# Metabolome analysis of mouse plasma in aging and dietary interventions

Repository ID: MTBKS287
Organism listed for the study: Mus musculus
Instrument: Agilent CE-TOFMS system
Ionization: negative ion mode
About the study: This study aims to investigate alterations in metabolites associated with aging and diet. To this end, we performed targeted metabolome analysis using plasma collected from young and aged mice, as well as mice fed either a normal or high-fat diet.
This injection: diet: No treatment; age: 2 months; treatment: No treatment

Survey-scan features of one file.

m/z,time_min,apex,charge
120.172,12.76,7.0e3,-
106.025,12.76,1.9e3,-
61.244,12.77,2.3e3,-
61.737,12.77,1.4e3,-
58.450,12.78,1.3e3,-
58.669,12.79,4.0e3,-
120.728,12.81,2.9e3,-
121.522,12.81,1.7e3,-
92.710,12.81,1.4e3,-
58.588,12.83,3.6e3,-
60.835,12.83,2.8e3,-
123.993,12.83,1.8e3,-
61.299,12.84,2.2e3,-
118.692,12.84,1.7e3,-
92.671,12.85,1.4e3,-
92.195,12.86,4.9e3,-
59.922,12.87,7.7e3,-
60.184,12.87,6.7e3,-
94.016,12.88,4.5e3,-
92.291,12.88,3.5e3,-
60.840,12.88,3.0e3,-
194.988,12.88,2.7e3,-
117.971,12.89,1.5e3,-
120.894,12.92,2.5e3,-
118.590,12.92,1.7e3,-
58.825,12.93,4.1e3,-
61.167,12.93,2.4e3,-
92.536,12.93,2.0e3,-
118.476,12.93,1.8e3,-
65.997,12.93,1.5e3,-
60.166,12.94,6.7e3,-
92.391,12.94,2.8e3,-
118.362,12.94,1.9e3,-
61.856,12.95,1.4e3,-
120.727,12.96,2.9e3,-
152.059,12.96,1.7e3,-
171.009,12.97,7.4e3,-
121.336,12.99,1.9e3,-
120.651,13.01,3.2e3,-
118.933,13.01,1.7e3,-
